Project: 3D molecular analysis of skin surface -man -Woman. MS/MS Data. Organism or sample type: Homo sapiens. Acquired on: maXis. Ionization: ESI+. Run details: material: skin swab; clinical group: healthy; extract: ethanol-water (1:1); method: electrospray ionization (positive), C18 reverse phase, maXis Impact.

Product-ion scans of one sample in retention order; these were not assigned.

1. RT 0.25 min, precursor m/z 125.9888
strong (>30%): 110.0096
medium (5-30%): 124.0963 110.8517 110.4837

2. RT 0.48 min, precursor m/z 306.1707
strong (>30%): 175.0699 219.1367 173.1319
medium (5-30%): 147.0765 221.0416 110.9841 130.9952 138.0590 168.0952 192.9983 226.9504 137.0560 185.0508 129.0664

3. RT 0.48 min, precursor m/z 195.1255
strong (>30%): 195.1220 193.1629 133.0882 177.0082 151.0601 151.0944 165.0492 129.1003 114.0915 180.9670 143.0896 177.1155 148.9883
medium (5-30%): 131.0475

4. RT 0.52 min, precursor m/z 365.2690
strong (>30%): 365.2636
medium (5-30%): 160.1339 156.9796 146.0638 348.7776 142.1272 346.0144 320.6521 165.0929 235.1016 345.1894 349.1791 131.0863 225.0508

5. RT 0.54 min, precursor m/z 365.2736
strong (>30%): 160.1317 218.1733 232.1556 251.0939 348.0199 188.0706 233.1651 234.1171 321.1761 229.9251 232.1149 321.1084 243.1359 331.1199

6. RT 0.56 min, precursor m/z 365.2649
strong (>30%): 365.2609 160.1329 142.1224
medium (5-30%): 232.1501 199.0158 233.1620 234.1475 275.0462 115.0863 254.9397 276.1496 166.0836 168.0745 232.1876

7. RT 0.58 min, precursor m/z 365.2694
strong (>30%): 160.1336 229.1682 232.1562 228.8851 303.1448 216.8018 231.1759 211.1026 146.0613 162.8528 107.0840 112.1085 115.0756 245.9958

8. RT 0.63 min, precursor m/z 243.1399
strong (>30%): 229.1200 227.1003 183.1007 149.0466 241.1076 130.9997 225.1044 240.9871 158.9805 241.0644 172.0762 197.0555 209.1497 197.1238

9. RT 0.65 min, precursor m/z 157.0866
strong (>30%): 112.0274 157.0847 141.0952
medium (5-30%): 114.0257 116.0297 155.1093 110.0721 112.9931 113.0312 121.0363 86.9352 98.0947 141.9683 130.9976

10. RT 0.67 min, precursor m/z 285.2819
strong (>30%): 239.0652 173.1508 156.0798 203.2463 268.1301 209.1930 266.1006 114.0214 117.0889 241.0209 121.1032 243.0552 141.0309 251.1254

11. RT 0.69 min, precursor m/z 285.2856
strong (>30%): 285.2816
medium (5-30%): 239.0140 224.0547 187.1694 181.2026 242.0571 112.0291 183.1014 103.0741 175.1439 140.1154 229.0055 95.1082 224.1023

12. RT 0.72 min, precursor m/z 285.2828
strong (>30%): 285.2794 239.0212 114.1020 103.0778 187.1654 157.1191 251.2071 195.0882 236.0207 111.0847 221.2249 191.1833 243.2349 240.1104

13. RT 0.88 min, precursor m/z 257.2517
strong (>30%): 239.1518 128.0779 134.8515 117.0865 125.0934 237.0121 195.1297 200.0331 137.0162 177.0999 161.0621 240.1658 103.0716 123.1160

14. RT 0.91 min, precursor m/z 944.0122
strong (>30%): 298.8531 504.9217 929.8329 880.9589 832.0834 535.9704 242.0322 589.2841 317.0911 275.1351 404.9626 188.0648 847.9614 133.0919

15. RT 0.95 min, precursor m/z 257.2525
strong (>30%): 257.2508 239.1533 83.9006 255.1427 211.1139 219.2150 144.0814 229.1528 146.1165 145.0528 145.1607 186.1295
medium (5-30%): 157.1265 213.0236

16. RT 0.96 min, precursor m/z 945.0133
strong (>30%): 634.2184 824.2261 306.8421 727.8531 382.8668 206.1071 800.8506 814.3096
medium (5-30%): 519.0099 735.5668 751.3616

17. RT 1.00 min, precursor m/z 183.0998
strong (>30%): 183.0999 181.0754 181.1734
medium (5-30%): 124.0532 112.0305 112.1400 161.0723 143.9573 178.7863 131.9968 163.0177 166.0938 165.0592 97.9705

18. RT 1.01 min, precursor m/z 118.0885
strong (>30%): 88.9956 86.9982 118.0856 116.0173

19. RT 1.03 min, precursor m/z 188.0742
strong (>30%): 115.0556 118.0617 171.0154 116.0596 163.9338 143.0725 146.0591 117.0673 128.9375 127.0576 142.0631 132.0815 147.0662 127.0374

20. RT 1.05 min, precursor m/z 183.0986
strong (>30%): 183.0981 181.1772 181.0718 107.1005
medium (5-30%): 149.1390 144.0052 181.0286 147.0804 165.0952 117.9712 118.0360

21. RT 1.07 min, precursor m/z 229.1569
strong (>30%): 209.0607 183.1160 211.1095 124.9690 140.9947 137.0630 118.1030 137.0210 169.9994 187.1954 209.0145 210.0515 186.1080 199.0014

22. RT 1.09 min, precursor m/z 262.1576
strong (>30%): 132.0997 204.0867 159.0155 188.0758 245.1162 130.0633 199.1505 162.0790 178.0129 244.1208 142.9396 216.1516 133.1034 169.0432

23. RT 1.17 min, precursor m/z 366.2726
strong (>30%): 232.1561 249.1614 160.1426 178.0635 142.1177 347.2480 121.1019 130.9997 131.0726 241.1107 309.0880 366.2703 217.8667 340.0289

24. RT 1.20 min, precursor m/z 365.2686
strong (>30%): 232.1549 136.9884 309.7810 277.1127 274.0471 178.1165 205.1115 165.0619 160.1291 346.2400 302.9023 142.1224 235.9566 332.9509

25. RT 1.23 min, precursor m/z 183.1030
strong (>30%): 183.1011 181.0711
medium (5-30%): 141.9594 142.9587 165.0568 129.1138 164.9852 152.9664 167.1033 124.1162 125.9890 124.0514 167.0724 145.9315

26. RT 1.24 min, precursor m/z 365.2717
strong (>30%): 160.1341 232.1531 233.1580 210.9638 250.0133 289.9996 151.0112 161.1373 260.9962 275.9347 306.2502 307.1144 302.0474 205.0973

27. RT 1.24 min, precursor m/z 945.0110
strong (>30%): 410.1171 436.8383 302.8399 398.8432 720.7578 792.4266 365.2680 729.6321 817.9774 738.7230 751.8536 499.8997 715.8884 796.6840

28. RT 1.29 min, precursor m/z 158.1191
strong (>30%): 112.0280
medium (5-30%): 156.0759 112.0806 103.0274 131.0020 141.9615 152.9862 94.9104 141.0900 158.1214 121.0998 97.9715 111.0177 114.0533

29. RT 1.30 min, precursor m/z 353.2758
strong (>30%): 351.2820
medium (5-30%): 142.1248 251.0176 278.0710 181.0527 295.0711 199.7718 252.9957 98.0987 163.9186 135.9865 211.1547 160.1344 195.0856

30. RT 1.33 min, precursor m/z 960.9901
strong (>30%): 776.8738 793.9614 228.8969 737.8842 824.8149 436.7589 807.8604 577.8381 834.9674 489.9076 749.8189 957.9801 476.9437 539.7131
